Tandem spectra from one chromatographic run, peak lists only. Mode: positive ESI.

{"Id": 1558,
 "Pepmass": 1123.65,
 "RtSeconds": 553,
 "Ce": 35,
 "peak_list": [[1065.62,100.0],[1066.61,68.8],[1105.69,26.2],[1067.74,20.6],[1106.66,16.3],[994.56,8.5],[1107.65,5.9],[1037.68,4.5],[995.61,4.3],[1095.70,3.8],[863.44,3.8],[1038.67,3.8],[1096.68,2.1],[898.48,1.4],[1063.73,1.3],[948.58,1.2],[996.63,1.1],[767.68,1.1],[1039.68,1.1],[976.68,1.0],[1062.78,1.0]]}

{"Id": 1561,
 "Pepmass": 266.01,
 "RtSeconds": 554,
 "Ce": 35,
 "peak_list": [[249.00,100.0]]}

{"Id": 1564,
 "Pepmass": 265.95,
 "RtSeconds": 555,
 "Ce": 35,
 "peak_list": [[249.05,100.0],[219.13,1.4]]}

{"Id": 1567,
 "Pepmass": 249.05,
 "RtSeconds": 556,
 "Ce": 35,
 "peak_list": [[173.00,100.0],[114.98,30.2],[116.95,14.1],[101.09,5.6],[175.02,5.2],[231.04,5.2],[173.99,4.2],[133.03,2.0],[207.92,1.9],[206.77,1.2]]}

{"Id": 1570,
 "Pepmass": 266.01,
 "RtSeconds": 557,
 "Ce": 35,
 "peak_list": [[249.05,100.0],[246.94,1.1]]}

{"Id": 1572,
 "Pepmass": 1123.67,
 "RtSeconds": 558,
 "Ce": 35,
 "peak_list": [[1065.57,100.0],[1066.62,64.6],[1105.59,24.7],[1067.70,20.9],[1106.61,16.2],[994.58,7.8],[1107.64,5.5],[995.60,3.9],[1095.63,3.4],[1037.54,3.4],[1038.56,2.6],[1096.73,2.2],[898.69,2.2],[863.56,1.9],[864.51,1.8],[996.56,1.6],[948.64,1.2],[1061.75,1.1]]}

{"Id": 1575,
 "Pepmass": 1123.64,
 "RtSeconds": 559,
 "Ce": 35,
 "peak_list": [[1065.59,100.0],[1066.59,60.4],[1105.65,24.6],[1067.59,20.2],[1106.67,15.7],[994.65,8.1],[1107.80,5.6],[1037.62,4.4],[1095.52,4.0],[863.44,3.4],[995.61,3.1],[1096.63,2.1],[1038.67,2.0],[864.56,1.8],[898.58,1.6],[948.62,1.3],[856.64,1.3],[996.52,1.3],[1062.77,1.2],[1061.75,1.1]]}

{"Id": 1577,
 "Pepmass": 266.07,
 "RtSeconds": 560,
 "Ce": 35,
 "peak_list": [[249.06,100.0],[247.17,1.0]]}

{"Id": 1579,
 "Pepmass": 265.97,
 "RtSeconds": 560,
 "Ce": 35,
 "peak_list": [[249.04,100.0],[246.99,1.7],[218.92,1.4]]}

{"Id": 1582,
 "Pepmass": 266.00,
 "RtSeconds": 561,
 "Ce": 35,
 "peak_list": [[249.03,100.0]]}

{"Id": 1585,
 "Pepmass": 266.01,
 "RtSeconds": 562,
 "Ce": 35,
 "peak_list": [[249.07,100.0]]}

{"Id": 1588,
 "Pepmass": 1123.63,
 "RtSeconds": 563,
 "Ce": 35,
 "peak_list": [[1065.61,100.0],[1066.61,58.3],[1105.65,24.2],[1067.61,18.0],[1106.65,12.9],[994.56,6.7],[1107.70,4.9],[995.68,4.0],[1095.54,3.1],[1038.57,3.0],[1037.51,2.5],[863.43,2.0],[898.77,1.9],[996.74,1.7],[1061.83,1.6],[1096.61,1.5],[864.49,1.1]]}

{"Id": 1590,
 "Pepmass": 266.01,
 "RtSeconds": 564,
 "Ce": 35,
 "peak_list": [[249.02,100.0],[247.07,1.7],[219.00,1.7]]}

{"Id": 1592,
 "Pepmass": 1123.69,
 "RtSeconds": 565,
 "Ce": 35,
 "peak_list": [[1065.66,100.0],[1066.63,59.2],[1105.66,23.5],[1067.73,19.6],[1106.66,16.1],[994.54,8.0],[1107.73,6.4],[995.59,4.2],[1037.63,3.4],[1095.67,3.2],[863.40,2.6],[864.54,1.9],[1038.66,1.8],[898.57,1.7],[1096.69,1.7],[1061.66,1.5],[1097.64,1.1]]}

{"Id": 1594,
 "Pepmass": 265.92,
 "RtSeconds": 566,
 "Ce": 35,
 "peak_list": [[249.04,100.0],[218.91,1.6],[225.13,1.1],[247.20,1.1]]}

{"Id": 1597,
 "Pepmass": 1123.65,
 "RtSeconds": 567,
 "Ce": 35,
 "peak_list": [[1065.64,100.0],[1066.63,56.6],[1105.62,22.2],[1067.65,15.8],[1106.60,15.4],[994.55,8.9],[1107.70,6.0],[1095.70,5.0],[995.61,4.3],[863.43,3.7],[898.64,2.5],[1038.59,2.4],[1037.55,2.3],[1061.84,1.7],[864.59,1.7],[996.55,1.4],[1062.81,1.1],[949.54,1.1],[911.57,1.1]]}

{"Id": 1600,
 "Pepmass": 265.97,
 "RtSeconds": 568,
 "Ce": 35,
 "peak_list": [[249.03,100.0]]}

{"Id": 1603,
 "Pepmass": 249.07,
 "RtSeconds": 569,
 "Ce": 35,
 "peak_list": [[172.98,100.0],[114.95,31.2],[116.97,10.9],[101.04,7.2],[174.97,5.8],[230.96,5.3],[173.99,4.6],[191.00,2.9],[116.34,1.9],[97.07,1.4],[133.06,1.2]]}

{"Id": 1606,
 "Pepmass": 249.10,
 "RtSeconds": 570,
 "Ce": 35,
 "peak_list": [[173.01,100.0],[114.98,31.0],[116.99,11.8],[175.05,7.7],[100.98,6.7],[230.97,6.0],[174.25,4.3],[208.03,1.5],[191.11,1.2],[115.97,1.1],[133.07,1.1]]}

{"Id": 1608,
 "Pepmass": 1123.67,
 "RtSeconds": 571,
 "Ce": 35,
 "peak_list": [[1065.62,100.0],[1066.66,54.2],[1105.68,22.8],[1067.75,17.5],[1106.67,12.9],[994.55,7.0],[1107.65,5.8],[995.67,4.7],[1095.77,3.7],[863.50,3.4],[1037.68,2.6],[898.65,2.3],[1038.68,1.8],[864.73,1.7],[1061.70,1.6],[1077.67,1.3],[1096.86,1.2],[948.90,1.2]]}

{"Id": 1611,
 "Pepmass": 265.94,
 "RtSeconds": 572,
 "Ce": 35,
 "peak_list": [[249.04,100.0],[247.09,1.5],[219.01,1.0]]}

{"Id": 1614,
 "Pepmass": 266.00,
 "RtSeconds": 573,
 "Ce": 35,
 "peak_list": [[249.04,100.0],[219.05,1.4],[247.05,1.2]]}

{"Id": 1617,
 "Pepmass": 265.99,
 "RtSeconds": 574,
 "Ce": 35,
 "peak_list": [[249.05,100.0],[218.86,1.4],[247.01,1.1]]}

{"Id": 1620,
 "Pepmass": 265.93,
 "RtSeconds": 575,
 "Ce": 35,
 "peak_list": [[249.15,100.0],[248.53,7.7],[218.86,1.4],[238.17,1.2],[225.01,1.1],[247.15,1.0]]}

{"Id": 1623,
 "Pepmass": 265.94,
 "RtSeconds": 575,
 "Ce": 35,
 "peak_list": [[249.04,100.0],[219.02,1.2],[247.08,1.1]]}

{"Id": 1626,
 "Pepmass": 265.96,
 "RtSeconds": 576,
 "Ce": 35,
 "peak_list": [[249.01,100.0],[218.91,1.5],[247.17,1.3]]}

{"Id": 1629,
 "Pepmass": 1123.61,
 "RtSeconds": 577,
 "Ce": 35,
 "peak_list": [[1065.63,100.0],[1066.62,56.5],[1105.69,23.4],[1067.62,15.9],[1106.66,14.6],[994.55,6.8],[1107.64,4.2],[995.54,3.8],[1095.60,3.8],[1037.63,3.4],[863.37,3.0],[1038.66,2.2],[1096.67,2.0],[948.58,2.0],[898.58,1.5],[864.37,1.3],[996.49,1.3],[1061.67,1.2],[881.45,1.1],[899.54,1.1]]}

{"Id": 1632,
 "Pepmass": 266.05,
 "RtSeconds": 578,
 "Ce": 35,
 "peak_list": [[249.04,100.0],[219.03,1.1]]}

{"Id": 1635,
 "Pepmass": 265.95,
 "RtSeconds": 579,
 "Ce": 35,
 "peak_list": [[249.02,100.0],[219.09,1.1]]}

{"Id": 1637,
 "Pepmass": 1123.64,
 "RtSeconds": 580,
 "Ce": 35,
 "peak_list": [[1065.62,100.0],[1066.63,56.2],[1105.60,24.0],[1067.71,16.4],[1106.66,15.3],[994.56,7.2],[1107.76,5.4],[1037.61,3.8],[995.51,3.5],[1095.63,3.1],[863.42,2.6],[1038.58,2.5],[1096.62,2.2],[1061.77,2.1],[864.59,1.4],[898.66,1.3],[996.65,1.2],[1097.71,1.2],[899.83,1.1],[1039.73,1.1],[1062.77,1.0],[881.65,1.0]]}

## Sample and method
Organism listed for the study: Lotus japonicus
Mass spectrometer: LTQ-FT (Thermo Fisher Scientific)
This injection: ecotype: MG-20; tissue: stem; organism: Lotus japonicus
Study: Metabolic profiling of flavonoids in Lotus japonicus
